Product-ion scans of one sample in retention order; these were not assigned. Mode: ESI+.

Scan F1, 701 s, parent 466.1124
strong (>30%): 466.1108 219.0186 205.0047 172.1151
medium (5-30%): 464.3031 463.3148 432.1142 356.1829 312.1065 295.0067 294.0504 281.0365 251.0071 247.0513 231.0414 221.0239 220.0422 212.0568 207.0341 207.0021 183.0656 180.0311 174.9531 173.1232 170.9561 170.0963 163.9853 145.0033

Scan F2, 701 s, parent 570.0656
strong (>30%): 568.5599 549.0714 549.0430 547.0580 531.0374 529.0468 473.9616 471.9769 312.3274 311.3015 285.2980 284.2951 283.2661 172.1126
medium (5-30%): 563.0619 561.0620 548.0789 531.0769 475.9767 472.9923 472.0300 313.3203 236.0325 183.0107 173.1172 170.1042 169.0042 159.0235

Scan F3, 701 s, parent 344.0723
strong (>30%): 280.0348 258.0393 256.0406 246.0426 230.0288 228.0348 191.9988
medium (5-30%): 308.0402 298.0491 290.0198 282.0276 260.0600 257.0446 254.0296 248.0412 226.0229 218.0077 212.0542 206.0349 206.0073 203.9923 201.9944 194.0453 189.9820 180.0372 173.9862 171.9701 166.0108

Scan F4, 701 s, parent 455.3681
strong (>30%): 455.3726
medium (5-30%): 453.3224 387.1550 329.1355 315.0736 265.2606 199.0377 197.0470 157.0161 145.0835
weak (<5%): 453.2950 413.3288 373.1454 336.1817 315.1240 295.1157 291.1553 273.0314 259.0867 228.8710 204.9926 191.0013 189.0031 181.0517 176.9891 171.0109 170.0107 149.1502

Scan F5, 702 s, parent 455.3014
strong (>30%): 453.3259 453.1973 453.1610 431.2989 413.2732 411.3247 409.2426 407.9090 407.2748 380.3423 329.0799 318.2306 311.7405 247.2491 233.0500 231.0466 226.0678 212.2338 200.1315 186.9928 184.0203 175.0284 169.9817 160.9850 152.9937 149.1349 145.9712 145.0883

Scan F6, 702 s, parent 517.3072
strong (>30%): 449.3260
medium (5-30%): 515.4261 515.3738 451.3466 450.3272 350.2941 238.1062
weak (<5%): 473.1699 471.1215 429.0166 379.0514 369.2509 364.7272 361.1860 350.7488 339.1442 336.2083 329.2903 296.3548 288.2759 262.2534 220.0089 217.0218 203.0596 199.0968 186.8811 164.9959 146.0993

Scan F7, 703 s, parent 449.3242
strong (>30%): 447.3382 368.4283 358.1031 348.2997 339.3182 338.1592 337.1549 334.1748 325.3109 325.0318 313.2827 303.1518 268.1092 261.1729 260.9796 249.0392 243.1245 222.9954 205.1865 191.0169 186.0824 179.9881 167.9960 166.1792 162.9846 156.0735 155.0869 147.1233

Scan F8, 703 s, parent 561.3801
strong (>30%): 319.2202 243.1567
medium (5-30%): 559.5184 559.4023 495.2273 475.3297 473.3758 473.3219 447.3206 446.3025 445.2966 427.2541 417.2943 376.2096 373.9622 342.8255 320.2502 320.2246 305.8188 291.1883 284.2152 282.2966 281.0408 260.0976 256.2586 251.2614 246.9498 199.0023

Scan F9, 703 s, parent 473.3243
strong (>30%): 172.1150
medium (5-30%): 471.3610 174.1140 173.1218
weak (<5%): 471.4328 471.3217 471.0972 344.9983 286.0331 264.2683 195.1297 186.0368 157.0294 145.0818

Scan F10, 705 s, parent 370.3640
strong (>30%): 368.4308 324.3264
medium (5-30%): 325.3242 324.2607 310.1368 283.2610 245.0991 213.0302 146.0052
weak (<5%): 311.3055 256.2468 150.9699 147.1191

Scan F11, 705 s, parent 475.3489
strong (>30%): 473.3446 172.1131
medium (5-30%): 173.1155
weak (<5%): 473.1068 174.1087 154.9857

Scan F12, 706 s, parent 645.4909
strong (>30%): 645.4981
medium (5-30%): 643.5145 643.4561 643.3842 458.1288 443.3153 405.0301 349.2532 346.1777 323.1732 323.1208 212.1261 189.0014 180.0909 167.0097 165.1052 151.1074
weak (<5%): 593.0544 348.1532 318.2434 309.1917 305.0919 265.9970 247.0699 243.1523 165.0858 158.9636 146.9025

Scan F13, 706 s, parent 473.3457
strong (>30%): 473.3451 172.1148
medium (5-30%): 173.1177
weak (<5%): 471.3644 471.1238 471.0963 288.0341 287.0430 286.0292 268.0188 204.0860 186.0382 174.1275 174.1072

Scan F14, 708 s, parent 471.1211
strong (>30%): 172.1147
medium (5-30%): 469.4000 286.0301 173.1164
weak (<5%): 469.3594 469.3151 392.2366 370.8491 300.0491 208.0842 204.8779 201.9961 175.1155 148.0322

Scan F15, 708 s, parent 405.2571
strong (>30%): 405.2602
medium (5-30%): 293.1287 196.1111 180.0774 165.0718 149.0130
weak (<5%): 403.4312 334.1961 309.2572 293.1586 291.2398 284.2698 283.2662 279.0640 249.1563 213.0759 200.0680 198.0877 185.0757 184.9778 184.0717 179.0865 178.0837 177.0754 162.0111 158.0143 156.0511 149.0956

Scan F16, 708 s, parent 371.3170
strong (>30%): 324.3245
medium (5-30%): 369.4295 369.2994 325.3284 311.3329 283.2820 283.2504 235.0948 179.0347
weak (<5%): 369.2567 368.4463 326.3423 324.3898 251.2497 242.0407 202.2211 165.0983 157.0975 157.0234 152.9940

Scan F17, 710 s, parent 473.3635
strong (>30%): 172.1147
medium (5-30%): 471.3631 174.1111 173.1199
weak (<5%): 471.3134 471.1275 288.0256 286.0339

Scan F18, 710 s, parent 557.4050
strong (>30%): 557.4020 555.4200
medium (5-30%): 555.3149 529.3990
weak (<5%): 489.3149 486.6948 481.3289 458.1061 325.8165 299.0437 272.2717 264.1850 262.1858 251.0433 243.0606 221.0314 189.0827 184.0751 174.1306 157.0108

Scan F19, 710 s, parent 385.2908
strong (>30%): 385.2911
medium (5-30%): 214.1578 201.9403 184.0758 172.1255
weak (<5%): 324.3628 324.3200 294.3121 294.1514 282.2214 236.2405 222.1357 215.9532 211.9341 206.9896 203.9406 202.0434 188.0151 184.8827 184.1092 180.9565 178.9945 170.0103 165.1219 161.0552 157.0031 150.9880 144.9489

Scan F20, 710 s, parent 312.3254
strong (>30%): 312.3250
medium (5-30%): 270.2892 161.1338 161.0969
weak (<5%): 310.1519 271.3034 271.2716 268.2640 257.2601 257.2311 243.9911 222.0469 191.1806 190.0864 188.0273 186.2134 185.1431 184.8862 184.8588 183.0845 177.1468 176.1705 174.9948 169.8843 166.8652 162.9942 152.9643 145.1479

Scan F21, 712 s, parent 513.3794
strong (>30%): 513.3742 511.3971 283.2661 256.2633
medium (5-30%): 511.4888 511.2604 472.1153 440.2543 432.8785 343.9914 338.1961 337.2131 311.3210 305.1454 289.1407 275.9494 269.2031 256.2967 239.2305 235.1160 233.9341 215.0631 184.0606 177.1250 177.1052 173.8838 162.9934 159.0823

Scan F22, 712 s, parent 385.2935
strong (>30%): 385.2927
medium (5-30%): 294.3417 205.0210 172.1172 170.0097
weak (<5%): 383.3255 324.3110 315.8027 297.1647 270.0412 257.0009 233.1861 229.0247 225.1440 220.0395 215.9543 214.1512 212.9435 201.9379 188.9675 184.0489 184.0230 181.0724 172.0467 167.0058 166.9714 162.9971 145.0033

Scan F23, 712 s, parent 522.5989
strong (>30%): 522.5968
weak (<5%): 520.5000 520.4451 520.2877 507.4072 386.9543 382.0539 320.1382 298.3437 296.9338 280.1050 270.3245 251.1728 229.0752 227.1917 227.0635 218.0815 213.1100 208.9780 204.9771 185.1517 183.1793 183.0004 180.1529 169.0351 158.9645 154.9815 148.9295

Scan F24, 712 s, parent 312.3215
strong (>30%): 295.2097 271.3276 270.2834 269.2757 235.0882 204.1193 200.0295 189.1214 186.1862 180.1085 175.0063 168.0268 164.1449 162.0947 161.0914 157.9859 151.1147 148.0838 147.1188
medium (5-30%): 271.2773 198.9825 195.0198 177.0453 158.9619 151.9119 146.9662

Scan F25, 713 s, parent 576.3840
strong (>30%): 576.3845
medium (5-30%): 574.4551 573.4456 561.3970 559.4053 551.0468 536.0865 534.4293 534.0231 447.2678 439.3626 435.2585 421.2506 389.3214 382.1342 333.1586 321.1051 319.2289 293.2292 277.2090 261.1444 210.1306 178.1148 177.1113 160.0883 158.9691 151.0958 147.0862

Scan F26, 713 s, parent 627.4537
strong (>30%): 627.4443 625.3878
medium (5-30%): 625.6143 625.4902 625.3052 624.9216 557.3829 420.2724 334.2558 318.2306 301.1699 283.3005 278.9779 272.1474 267.0268 247.0870 241.0623 190.1189
weak (<5%): 499.2990 457.2637 359.0092 357.1519 318.2782 312.2860 294.9372 252.2432 211.0530 163.0110

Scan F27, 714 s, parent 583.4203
strong (>30%): 583.4248 581.3640
medium (5-30%): 466.0917 198.1244
weak (<5%): 581.2549 580.3702 554.3670 549.3323 542.8436 509.3209 502.0701 452.7949 442.1777 417.3271 412.3686 340.2159 339.1356 328.0398 318.3286 297.3092 277.2325 270.8352 238.1407 237.9419 225.0332 174.1115 151.1430 145.9090

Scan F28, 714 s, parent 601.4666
strong (>30%): 601.4681
medium (5-30%): 599.5201 599.4587 599.3745 598.8928 598.5059 598.4252 518.4246 496.3719 483.8323 453.1552 433.2548 354.9398 343.1310 318.2398 315.9670 307.1922 298.2740 269.1337 267.9233 265.2545 247.0927 242.0118 233.2100 223.9918 215.1163 174.1065 171.0674

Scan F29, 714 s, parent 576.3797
strong (>30%): 576.3881
medium (5-30%): 574.3320 566.0667 559.3731 552.0395 551.0560 536.0771 536.0255 535.0480 534.0587 533.0926 533.0266 472.3557 448.2768 447.2771 437.3503 321.2521 283.1767 281.1245 233.1864 233.1585 188.1054 184.8890 177.8763 177.1170 173.1220 172.1225 165.0881

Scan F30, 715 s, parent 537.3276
strong (>30%): 256.2645 172.1134
medium (5-30%): 535.5994 535.3502 485.8039 474.1112 473.1340 473.0880 471.1130 414.2462 408.7914 381.8119 363.7868 319.2506 318.8035 314.2752 311.2965 284.3259 284.2993 282.2843 281.3098 272.0985 247.2589 215.7917 214.8856 199.0931 173.1159 172.8620

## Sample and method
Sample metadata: extract: acetonitrile; medium: 10% cheese curd agar; run type: medium control; method: Bruker compact qTOF, 90% methanol
Title: 20200311 Pseudomonas psychrophila sp JB418 MS2
Tags: Pseudomonas psychrophila
